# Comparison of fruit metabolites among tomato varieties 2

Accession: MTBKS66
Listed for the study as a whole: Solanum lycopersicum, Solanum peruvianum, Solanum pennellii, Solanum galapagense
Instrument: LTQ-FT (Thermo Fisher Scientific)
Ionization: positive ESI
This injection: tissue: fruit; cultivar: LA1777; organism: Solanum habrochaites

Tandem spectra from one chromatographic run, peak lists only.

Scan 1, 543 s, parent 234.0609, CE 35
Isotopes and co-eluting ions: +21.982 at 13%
[225.222, 23]|[219.069, 2]|[217.218, 9]|[216.154, 100]
[206.225, 14]|[205.212, 7]|[204.175, 3]|[202.131, 11]
[198.084, 44]|[193.130, 18]|[192.060, 5]|[190.037, 10]
[188.856, 5]|[188.116, 31]|[187.054, 5]|[186.182, 4]
[178.221, 8]|[176.991, 3]|[175.094, 4]|[174.193, 4]
[171.989, 9]|[160.168, 4]|[152.171, 2]|[146.107, 6]
[137.156, 3]|[131.140, 3]|[86.117, 2]

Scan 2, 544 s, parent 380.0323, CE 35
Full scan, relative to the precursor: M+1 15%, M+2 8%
[311.905, 100]

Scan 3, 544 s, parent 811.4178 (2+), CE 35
[1222.543, 7]|[1221.504, 3]|[1166.478, 5]|[1165.477, 14]
[1164.487, 7]|[1066.401, 6]|[1065.416, 3]|[995.397, 3]
[994.471, 2]|[802.042, 3]|[794.586, 2]|[793.712, 9]
[788.531, 22]|[737.037, 100]|[736.352, 12]|[728.166, 6]
[722.960, 14]|[681.430, 3]|[680.523, 40]|[679.888, 13]
[666.560, 8]|[665.939, 4]

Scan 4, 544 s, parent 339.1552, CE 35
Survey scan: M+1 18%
[322.137, 53]|[321.227, 4]|[303.064, 2]|[177.086, 70]
[160.123, 100]

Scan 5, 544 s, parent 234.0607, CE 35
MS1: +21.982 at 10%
[217.197, 17]|[216.111, 100]|[210.905, 3]|[206.097, 44]
[205.132, 21]|[198.059, 58]|[193.126, 36]|[190.986, 5]
[190.001, 16]|[189.161, 6]|[188.181, 69]|[175.017, 12]
[174.082, 12]|[170.967, 5]|[166.080, 5]|[150.959, 8]
[147.166, 7]|[146.190, 3]|[143.052, 4]|[137.101, 10]
[130.997, 3]|[127.990, 3]|[127.077, 6]|[124.930, 7]
[86.927, 3]|[83.118, 4]

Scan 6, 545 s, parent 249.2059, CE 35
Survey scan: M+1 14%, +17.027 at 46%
[231.162, 9]|[189.083, 2]|[175.035, 9]|[173.038, 100]
[133.064, 3]|[117.074, 14]|[115.027, 32]|[101.028, 5]

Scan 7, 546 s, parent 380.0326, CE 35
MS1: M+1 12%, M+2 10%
[311.926, 100]

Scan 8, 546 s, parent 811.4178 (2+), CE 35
[1222.520, 6]|[1221.563, 3]|[1166.495, 5]|[1165.489, 13]
[1164.463, 8]|[1066.459, 7]|[1065.455, 3]|[995.419, 3]
[802.056, 2]|[793.684, 8]|[788.967, 6]|[788.307, 13]
[737.907, 3]|[736.914, 100]|[728.114, 7]|[723.498, 3]
[722.816, 10]|[681.019, 11]|[680.225, 40]|[671.655, 2]
[666.389, 15]|[308.185, 2]

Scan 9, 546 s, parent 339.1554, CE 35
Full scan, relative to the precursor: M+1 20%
[322.270, 56]|[321.243, 4]|[303.118, 2]|[202.254, 3]
[177.065, 72]|[160.073, 100]

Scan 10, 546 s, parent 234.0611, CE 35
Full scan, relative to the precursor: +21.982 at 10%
[218.039, 3]|[216.929, 5]|[215.920, 100]|[210.902, 6]
[206.257, 18]|[203.822, 3]|[198.073, 22]|[193.039, 14]
[192.148, 14]|[190.142, 13]|[172.007, 6]|[164.153, 3]
[162.171, 12]|[148.002, 2]|[137.829, 4]|[125.051, 2]
[122.110, 2]|[119.092, 5]

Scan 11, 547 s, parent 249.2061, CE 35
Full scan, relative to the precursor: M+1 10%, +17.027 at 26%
[231.064, 7]|[174.980, 8]|[173.049, 100]|[117.117, 13]
[115.061, 31]

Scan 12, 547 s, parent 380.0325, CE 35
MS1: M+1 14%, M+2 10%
[311.948, 100]

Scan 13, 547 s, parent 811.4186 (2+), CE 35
[1223.596, 2]|[1222.546, 7]|[1221.676, 3]|[1166.434, 6]
[1165.476, 17]|[1164.500, 10]|[1137.521, 3]|[1067.540, 2]
[1066.538, 9]|[1065.484, 6]|[995.573, 3]|[802.447, 2]
[794.521, 3]|[793.768, 15]|[788.487, 28]|[780.552, 2]
[737.486, 36]|[736.783, 100]|[728.092, 7]|[723.043, 16]
[722.273, 2]|[715.105, 2]|[681.029, 13]|[680.259, 55]
[667.349, 2]|[666.465, 9]|[665.741, 5]|[308.249, 3]

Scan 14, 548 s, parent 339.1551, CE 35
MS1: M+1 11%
[322.130, 57]|[321.200, 5]|[304.209, 2]|[177.093, 68]
[160.093, 100]

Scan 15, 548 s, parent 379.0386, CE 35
[310.952, 100]|[309.981, 31]

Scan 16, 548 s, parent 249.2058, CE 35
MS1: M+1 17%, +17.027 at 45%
[231.114, 9]|[203.082, 3]|[191.125, 2]|[174.958, 6]
[173.046, 100]|[117.128, 12]|[114.997, 36]|[101.093, 5]

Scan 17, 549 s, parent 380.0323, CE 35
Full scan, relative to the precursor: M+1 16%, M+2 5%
[311.919, 100]

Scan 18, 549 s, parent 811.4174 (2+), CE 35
[1223.643, 3]|[1222.533, 11]|[1221.492, 3]|[1166.589, 6]
[1165.515, 18]|[1164.471, 9]|[1067.622, 3]|[1066.529, 8]
[1065.493, 4]|[995.421, 3]|[994.334, 2]|[802.550, 2]
[801.882, 3]|[794.374, 2]|[793.613, 8]|[789.601, 3]
[788.503, 24]|[737.554, 33]|[736.773, 100]|[728.116, 8]
[723.523, 6]|[722.815, 15]|[681.322, 3]|[680.358, 62]
[671.770, 2]|[667.022, 4]|[666.158, 12]|[308.141, 4]

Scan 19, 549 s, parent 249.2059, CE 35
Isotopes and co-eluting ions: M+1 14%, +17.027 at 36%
[231.153, 11]|[174.959, 9]|[173.076, 100]|[117.083, 11]
[114.984, 30]|[101.071, 6]

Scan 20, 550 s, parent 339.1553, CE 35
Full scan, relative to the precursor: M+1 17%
[322.137, 56]|[321.325, 5]|[303.116, 2]|[292.149, 2]
[177.085, 70]|[160.093, 100]

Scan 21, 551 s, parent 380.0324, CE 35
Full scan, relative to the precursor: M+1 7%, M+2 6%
[311.945, 100]

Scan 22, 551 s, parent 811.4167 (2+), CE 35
[1223.554, 3]|[1222.618, 6]|[1221.760, 4]|[1166.496, 5]
[1165.549, 16]|[1164.572, 8]|[1066.473, 6]|[1065.470, 4]
[995.431, 4]|[994.423, 2]|[801.865, 3]|[794.384, 3]
[793.638, 12]|[789.532, 2]|[788.499, 21]|[737.548, 27]
[736.828, 100]|[728.205, 5]|[722.924, 16]|[680.992, 13]
[680.241, 42]|[671.513, 2]|[666.920, 3]|[666.218, 12]
[308.215, 2]

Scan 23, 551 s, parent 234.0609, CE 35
[225.115, 21]|[217.044, 4]|[216.130, 100]|[210.943, 3]
[206.071, 23]|[201.995, 4]|[198.015, 18]|[193.042, 13]
[192.195, 8]|[191.232, 6]|[190.024, 27]|[189.106, 7]
[188.135, 12]|[186.174, 5]|[178.232, 7]|[164.190, 14]
[160.019, 4]|[131.132, 2]|[128.061, 3]|[121.135, 13]
[114.970, 2]|[96.978, 2]|[87.958, 4]|[85.903, 5]
[70.061, 4]

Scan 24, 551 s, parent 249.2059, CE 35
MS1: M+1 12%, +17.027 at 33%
[231.050, 12]|[193.098, 2]|[174.920, 9]|[173.149, 100]
[117.112, 17]|[115.039, 42]|[101.135, 8]

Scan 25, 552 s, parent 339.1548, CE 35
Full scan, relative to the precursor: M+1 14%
[322.140, 53]|[321.240, 5]|[303.166, 3]|[292.115, 2]
[202.017, 2]|[177.071, 66]|[160.126, 100]

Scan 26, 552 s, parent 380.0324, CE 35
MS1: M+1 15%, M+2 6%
[311.969, 100]

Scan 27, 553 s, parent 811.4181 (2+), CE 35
[1223.411, 3]|[1222.474, 8]|[1221.429, 3]|[1166.521, 5]
[1165.528, 16]|[1164.501, 7]|[1067.530, 2]|[1066.525, 6]
[1065.389, 4]|[995.525, 3]|[994.508, 2]|[793.579, 6]
[788.971, 5]|[788.296, 15]|[737.095, 100]|[736.317, 12]
[727.806, 4]|[723.023, 14]|[680.627, 34]|[679.997, 18]
[667.045, 5]|[666.266, 10]

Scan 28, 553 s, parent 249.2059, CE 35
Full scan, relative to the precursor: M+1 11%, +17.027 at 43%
[231.074, 10]|[203.213, 2]|[189.203, 3]|[175.048, 7]
[173.095, 100]|[133.036, 2]|[115.083, 33]|[101.057, 6]

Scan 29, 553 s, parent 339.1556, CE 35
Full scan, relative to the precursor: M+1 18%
[322.131, 63]|[321.165, 4]|[292.198, 3]|[202.069, 2]
[177.167, 74]|[160.172, 100]

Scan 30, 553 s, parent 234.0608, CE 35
[225.208, 14]|[217.046, 17]|[215.974, 100]|[210.854, 19]
[207.825, 3]|[206.021, 49]|[198.121, 54]|[197.011, 4]
[193.136, 36]|[191.958, 3]|[191.100, 12]|[189.937, 23]
[188.194, 23]|[187.090, 5]|[185.786, 6]|[177.149, 7]
[176.137, 3]|[173.998, 7]|[172.089, 5]|[171.045, 9]
[169.036, 4]|[162.128, 20]|[160.117, 6]|[149.144, 9]
[147.170, 4]|[145.933, 2]|[138.114, 5]|[135.147, 6]
[111.148, 6]|[109.029, 4]
